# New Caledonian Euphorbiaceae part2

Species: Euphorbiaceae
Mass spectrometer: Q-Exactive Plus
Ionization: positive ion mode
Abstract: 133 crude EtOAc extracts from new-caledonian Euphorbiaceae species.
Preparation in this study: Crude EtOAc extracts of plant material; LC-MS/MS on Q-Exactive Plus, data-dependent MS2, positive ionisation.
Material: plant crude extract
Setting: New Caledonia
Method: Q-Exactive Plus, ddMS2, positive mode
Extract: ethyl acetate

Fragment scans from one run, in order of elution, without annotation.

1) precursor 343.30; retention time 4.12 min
Peak m/z;Intensity %
240.232;19.9
285.039;17.5
312.026;6.2
312.998;7.5
313.033;61.4
314.037;5.6
327.014;6.2
328.021;100.0
329.025;11.2

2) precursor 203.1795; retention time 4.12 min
Peak m/z;Intensity %
81.070;20.0
84.960;27.7
93.070;13.8
95.086;49.8
105.070;19.7
107.086;27.8
109.101;36.1
119.086;23.3
121.101;18.4
133.101;25.1
147.117;53.9
161.132;21.2
175.148;10.1
203.179;100.0

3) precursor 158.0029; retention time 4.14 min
Peak m/z;Intensity %
55.935;15.9
74.938;6.2
78.998;18.8
97.008;27.8
102.092;5.9
106.992;100.0
115.964;17.2
117.960;8.3
125.003;91.8
128.951;19.2
135.945;9.5
146.961;5.1

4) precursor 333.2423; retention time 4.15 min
Peak m/z;Intensity %
91.054;5.8
93.070;9.0
95.086;6.1
111.081;21.4
113.096;7.1
119.086;5.3
121.101;6.1
147.117;5.2
185.133;7.3
187.148;9.7
203.143;5.7
279.210;5.7
297.221;8.5
333.242;100.0

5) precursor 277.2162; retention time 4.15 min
Peak m/z;Intensity %
67.055;54.3
69.071;42.9
79.055;53.0
81.070;70.4
83.086;34.3
93.070;100.0
95.086;57.8
105.070;38.1
107.086;81.2
109.101;34.4
111.081;41.6
121.101;67.1
135.117;55.0
277.216;57.5

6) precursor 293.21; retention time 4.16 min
Peak m/z;Intensity %
67.055;26.0
69.071;18.7
79.055;25.9
81.070;100.0
83.086;18.3
91.055;19.3
93.070;28.3
95.086;36.8
105.070;28.6
107.086;26.7
109.065;26.2
119.086;24.1
121.101;18.5
133.101;24.1

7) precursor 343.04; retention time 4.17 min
Peak m/z;Intensity %
183.175;4.9
240.232;100.0
313.034;16.0
328.021;21.6
343.044;25.4

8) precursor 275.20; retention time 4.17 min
Peak m/z;Intensity %
67.055;26.2
79.055;25.6
81.070;47.4
91.055;32.3
93.070;35.0
95.086;27.3
105.070;72.3
107.086;41.0
119.086;63.4
133.101;100.0
145.101;27.5
147.117;61.8
159.117;26.9
275.200;82.0

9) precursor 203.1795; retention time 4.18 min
Peak m/z;Intensity %
81.070;18.2
93.070;12.2
95.086;53.2
105.070;16.7
107.086;29.3
109.101;37.4
119.086;15.3
121.101;19.7
123.117;8.6
133.101;18.0
147.117;39.8
161.132;16.6
175.148;8.2
203.179;100.0

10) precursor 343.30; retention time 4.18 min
Peak m/z;Intensity %
240.232;100.0
241.235;6.5
313.034;8.3
328.021;14.3

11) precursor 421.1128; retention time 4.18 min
Peak m/z;Intensity %
345.060;9.3
360.083;6.2
363.071;35.7
373.055;42.9
374.059;4.7
377.086;5.6
388.079;12.2
389.085;4.3
391.066;100.0
392.069;11.8
405.081;41.4
406.089;42.0
407.093;4.4
421.113;62.8

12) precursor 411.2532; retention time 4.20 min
Peak m/z;Intensity %
81.070;50.3
95.086;68.7
105.070;54.1
107.086;87.4
109.101;49.9
119.086;81.9
121.101;53.8
133.101;100.0
145.101;54.9
147.117;48.8
157.101;66.5
159.117;76.7
171.116;59.5
309.185;78.4

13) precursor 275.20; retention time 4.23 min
Peak m/z;Intensity %
67.055;34.1
81.070;56.0
91.055;55.7
93.070;41.5
95.086;41.5
105.070;95.2
107.086;36.4
119.086;85.2
121.101;29.5
131.086;30.6
133.101;95.2
145.101;34.2
147.117;72.7
275.200;100.0

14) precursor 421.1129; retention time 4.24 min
Peak m/z;Intensity %
345.060;10.6
360.083;6.2
363.071;37.7
373.055;43.7
374.060;4.5
388.079;8.9
391.066;100.0
392.069;14.1
405.081;42.4
406.089;40.1
421.112;60.6

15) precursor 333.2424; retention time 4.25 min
Peak m/z;Intensity %
93.070;17.7
95.086;11.2
111.081;40.2
119.085;10.5
121.101;12.6
135.117;10.8
145.101;13.5
147.116;10.8
173.132;12.1
187.148;19.3
231.174;11.8
289.216;14.8
297.222;16.4
333.242;100.0

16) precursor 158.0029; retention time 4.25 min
Peak m/z;Intensity %
55.935;15.1
74.938;6.3
78.998;19.6
97.008;28.6
102.092;4.7
106.992;100.0
115.964;17.0
117.960;8.8
125.003;93.2
128.951;18.2
135.945;9.4
146.961;4.1

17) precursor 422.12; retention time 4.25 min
Peak m/z;Intensity %
345.061;11.5
360.084;7.0
363.070;42.3
364.074;13.2
373.055;42.6
374.059;16.0
388.077;10.2
389.084;4.6
391.065;100.0
392.069;37.9
405.081;45.3
406.088;45.9
407.091;14.4
422.116;20.1

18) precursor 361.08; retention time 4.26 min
Peak m/z;Intensity %
286.043;7.1
300.058;6.7
301.065;5.9
314.037;14.7
315.041;6.2
328.055;5.6
329.061;54.0
330.032;20.7
330.064;15.7
331.034;6.8
344.049;13.1
345.056;100.0
346.058;31.0
361.082;24.3

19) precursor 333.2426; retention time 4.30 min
Peak m/z;Intensity %
93.070;11.5
95.086;12.3
105.070;7.9
107.086;8.2
111.081;21.7
113.096;7.9
119.085;8.6
121.101;9.2
145.101;8.3
173.133;10.0
187.148;18.8
203.144;7.1
297.221;10.2
333.242;100.0

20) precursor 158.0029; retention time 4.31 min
Peak m/z;Intensity %
55.935;13.8
74.938;7.5
78.998;20.0
97.008;28.7
102.092;4.5
106.992;100.0
115.964;18.1
117.960;9.0
125.003;91.6
128.951;18.7
135.945;8.9
146.961;4.4

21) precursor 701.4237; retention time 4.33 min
Peak m/z;Intensity %
83.011;7.6
611.392;22.7
641.403;36.5
642.405;7.0
701.422;100.0

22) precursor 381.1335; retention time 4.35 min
Peak m/z;Intensity %
239.071;7.0
239.106;32.5
241.049;64.0
251.107;9.7
253.086;100.0
267.101;37.3
275.106;38.7
277.086;30.2
277.121;18.5
279.101;25.9
293.116;56.6
295.096;73.8
317.117;20.1
321.113;19.8

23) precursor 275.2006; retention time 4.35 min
Peak m/z;Intensity %
67.055;26.7
81.070;48.1
91.055;49.4
93.070;34.7
95.086;34.0
105.070;77.7
107.086;32.2
119.086;76.6
133.101;100.0
145.101;31.0
147.117;63.7
159.117;23.4
161.133;24.9
275.200;79.5

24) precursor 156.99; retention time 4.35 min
Peak m/z;Intensity %
74.938;29.6
78.998;16.1
92.948;9.7
97.008;33.2
106.992;89.0
115.964;100.0
125.003;97.4
126.955;4.9
133.975;17.4

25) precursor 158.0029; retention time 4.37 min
Peak m/z;Intensity %
55.935;15.7
74.938;7.9
78.997;20.0
97.008;30.0
106.992;100.0
115.964;19.8
117.960;9.8
125.002;95.7
128.951;17.8
135.945;8.8
146.961;4.8

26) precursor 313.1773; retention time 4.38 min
Peak m/z;Intensity %
57.070;38.9
67.055;21.7
81.070;23.4
85.102;46.0
95.086;44.5
109.024;24.0
121.101;22.7
133.102;23.7
145.100;22.9
218.868;45.1
313.176;100.0

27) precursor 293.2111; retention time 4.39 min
Peak m/z;Intensity %
67.055;60.1
71.050;53.8
79.055;42.9
81.070;100.0
91.054;42.8
93.070;71.1
95.086;66.6
105.070;58.7
107.086;62.0
109.102;68.5
119.086;54.0
121.101;42.9
131.085;41.2
275.201;48.2

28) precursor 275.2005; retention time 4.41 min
Peak m/z;Intensity %
81.070;35.8
93.070;38.8
95.086;35.5
105.070;75.3
107.086;48.6
119.086;69.0
121.101;39.6
131.086;43.3
133.101;77.1
145.101;51.1
147.117;64.9
159.117;56.7
173.132;100.0
275.200;73.3

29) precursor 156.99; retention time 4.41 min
Peak m/z;Intensity %
74.938;30.8
78.997;15.8
92.948;10.4
97.008;29.5
106.992;82.7
115.964;100.0
125.003;92.6
126.956;4.4
133.975;16.2

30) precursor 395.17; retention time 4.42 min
Peak m/z;Intensity %
98.097;100.0
182.154;14.5
235.131;4.8
243.174;5.1
311.117;52.1
312.122;4.0
335.217;6.6

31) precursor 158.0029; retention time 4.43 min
Peak m/z;Intensity %
55.935;15.0
74.938;7.9
78.997;19.4
97.008;30.6
102.092;4.0
106.992;97.4
115.964;19.2
117.960;9.7
125.003;100.0
128.951;17.5
135.945;8.2
146.961;5.0

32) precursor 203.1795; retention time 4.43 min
Peak m/z;Intensity %
81.070;23.9
84.960;42.6
93.070;14.6
95.086;52.9
105.070;18.4
107.086;35.4
109.101;42.6
119.086;24.8
121.101;23.1
133.101;43.3
147.117;60.2
161.132;24.2
175.148;17.5
203.179;100.0

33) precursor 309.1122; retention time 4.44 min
Peak m/z;Intensity %
135.044;5.1
147.044;25.1
149.023;42.5
159.081;23.2
223.075;10.7
223.111;6.4
233.095;13.6
251.106;55.8
268.073;100.0
279.101;35.0
281.081;66.1
281.117;59.7
294.088;11.9
309.112;41.4

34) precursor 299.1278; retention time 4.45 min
Peak m/z;Intensity %
103.054;5.1
131.049;100.0
132.052;4.2
153.054;11.0
225.091;16.3

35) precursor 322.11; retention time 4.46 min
Peak m/z;Intensity %
81.070;5.0
175.036;100.0
176.040;19.6
194.230;4.1
217.046;11.1
271.809;4.4
322.114;64.9

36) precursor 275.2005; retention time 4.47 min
Peak m/z;Intensity %
67.055;44.2
79.055;44.5
81.070;53.0
91.055;52.9
93.070;40.6
95.086;47.6
105.070;87.1
107.086;57.7
119.086;96.7
121.101;40.8
133.101;100.0
147.117;81.8
159.117;40.8
275.200;96.8

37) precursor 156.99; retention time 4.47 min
Peak m/z;Intensity %
74.938;30.8
78.998;15.7
92.948;10.5
97.008;28.7
106.992;84.1
115.964;100.0
125.003;93.0
126.955;4.2
133.975;16.2

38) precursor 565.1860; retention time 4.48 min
Peak m/z;Intensity %
64.077;5.3
91.055;4.7
103.054;13.9
105.034;6.4
131.049;100.0
237.091;11.2
287.055;4.5
315.049;15.9
333.060;13.9
357.058;4.6

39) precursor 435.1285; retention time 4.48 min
Peak m/z;Intensity %
64.023;4.4
359.075;4.7
377.086;6.9
387.071;21.4
402.094;4.1
405.081;100.0
406.085;11.7
419.097;24.8
420.104;21.2
435.128;30.4

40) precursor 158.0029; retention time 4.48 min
Peak m/z;Intensity %
55.935;13.9
74.938;8.7
78.998;19.5
97.008;32.4
102.092;4.1
106.992;100.0
115.964;20.8
117.960;10.4
125.003;99.3
128.951;15.3
135.945;8.0
146.961;4.1

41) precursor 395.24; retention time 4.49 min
Peak m/z;Intensity %
98.097;100.0
182.154;17.5
311.117;54.7
312.119;4.4
335.220;9.9
395.241;7.5

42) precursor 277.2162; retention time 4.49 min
Peak m/z;Intensity %
55.019;56.2
67.055;56.9
69.070;43.9
79.055;46.4
81.070;84.1
83.086;43.0
93.070;91.4
95.086;61.8
107.086;66.7
111.081;100.0
121.101;56.0
133.101;49.0
135.117;49.8
277.216;47.3

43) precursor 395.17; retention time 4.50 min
Peak m/z;Intensity %
98.097;100.0
182.154;14.6
311.117;50.8
335.221;8.5

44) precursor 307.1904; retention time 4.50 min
Peak m/z;Intensity %
55.055;11.0
57.034;17.0
67.055;8.2
81.070;14.1
83.050;75.6
91.055;9.5
93.070;13.5
95.086;13.7
105.070;9.0
107.086;8.3
111.044;100.0
119.085;9.9
121.101;9.0
159.080;8.7

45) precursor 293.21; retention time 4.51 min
Peak m/z;Intensity %
67.055;49.1
69.070;26.2
71.086;81.7
81.070;43.7
93.070;44.1
95.050;32.2
95.086;44.9
99.081;45.9
107.086;30.0
133.101;29.6
151.112;100.0
161.096;30.1
163.112;35.8
177.127;57.9

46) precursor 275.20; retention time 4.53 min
Peak m/z;Intensity %
67.055;30.1
71.086;45.1
81.070;37.5
91.055;37.1
93.070;31.9
95.086;31.9
105.070;64.6
119.086;63.8
131.085;30.4
133.101;79.8
147.117;56.2
159.117;54.8
161.096;38.8
275.200;100.0

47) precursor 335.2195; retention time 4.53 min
Peak m/z;Intensity %
60.045;6.3
219.023;3.7
265.165;5.0
335.218;100.0

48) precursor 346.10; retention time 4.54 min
Peak m/z;Intensity %
281.044;41.6
282.048;12.3
284.067;14.0
287.054;36.2
288.058;8.8
311.054;6.9
312.062;87.7
313.066;31.3
315.050;33.9
316.054;10.1
329.065;78.0
330.072;100.0
331.076;26.2
346.100;36.7

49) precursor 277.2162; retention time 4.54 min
Peak m/z;Intensity %
67.055;42.0
69.070;30.6
79.055;49.0
81.070;58.1
93.070;100.0
95.086;54.0
107.086;66.5
109.101;28.0
119.086;26.4
121.101;61.9
133.101;25.6
135.117;48.4
149.132;32.3
277.216;32.6

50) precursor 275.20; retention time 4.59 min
Peak m/z;Intensity %
67.055;25.3
81.070;33.1
91.055;41.3
93.070;32.9
95.086;31.0
105.070;73.3
107.086;27.0
119.086;64.7
131.085;21.4
133.101;100.0
145.101;26.2
147.117;67.8
159.117;21.8
275.200;84.4

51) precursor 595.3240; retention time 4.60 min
Peak m/z;Intensity %
51.901;6.2
67.974;4.7
90.067;5.0
98.011;5.0
153.055;6.2
183.063;65.7
435.250;100.0
436.254;9.6
439.059;6.6
595.326;10.1

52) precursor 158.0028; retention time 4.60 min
Peak m/z;Intensity %
55.935;12.7
74.938;8.4
78.997;19.9
97.008;31.3
102.092;4.0
106.992;98.0
115.964;20.9
117.960;11.6
125.003;100.0
128.951;14.8
135.945;7.7
146.961;4.5

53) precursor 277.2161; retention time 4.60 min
Peak m/z;Intensity %
55.055;38.2
67.055;54.6
79.055;53.2
81.070;85.8
93.070;100.0
95.086;49.6
105.070;34.6
107.086;83.9
109.102;33.9
121.101;69.3
133.101;38.8
135.117;65.6
149.133;38.1
277.215;46.7

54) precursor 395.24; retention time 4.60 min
Peak m/z;Intensity %
98.097;100.0
182.154;15.5
195.099;9.5
311.117;53.2

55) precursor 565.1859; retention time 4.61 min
Peak m/z;Intensity %
131.049;21.1
287.055;32.0
301.070;7.5
315.049;100.0
316.053;7.6
329.066;9.4
333.061;16.6
357.060;99.7
358.063;11.5
375.070;42.1

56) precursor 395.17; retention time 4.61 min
Peak m/z;Intensity %
98.097;100.0
105.034;7.1
182.154;16.4
195.100;6.5
311.117;48.9
312.119;5.3

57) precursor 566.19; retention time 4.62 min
Peak m/z;Intensity %
131.049;24.9
287.055;32.4
288.058;7.2
301.070;8.2
315.049;100.0
316.053;24.9
329.064;9.0
333.060;12.2
334.064;4.4
357.060;94.3
358.063;25.4
375.071;38.6
376.074;12.0

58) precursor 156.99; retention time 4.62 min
Peak m/z;Intensity %
74.938;31.3
78.998;15.2
92.948;10.1
97.008;29.6
106.992;81.0
115.964;100.0
125.003;92.6
126.956;4.2
133.975;17.6

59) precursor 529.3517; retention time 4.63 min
Peak m/z;Intensity %
92.024;3.3
97.064;2.8
107.086;4.0
145.102;4.2
157.101;3.6
159.117;3.5
187.148;3.3
232.847;3.1
259.312;3.0
360.108;3.3
400.272;3.2
457.859;2.8
496.559;2.8
529.349;100.0

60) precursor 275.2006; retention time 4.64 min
Peak m/z;Intensity %
81.070;47.5
91.055;56.8
93.070;38.6
95.086;41.7
105.070;78.0
107.086;39.8
119.086;95.2
121.101;31.1
131.085;31.5
133.101;100.0
145.101;38.5
147.117;84.8
159.117;40.9
275.200;92.0
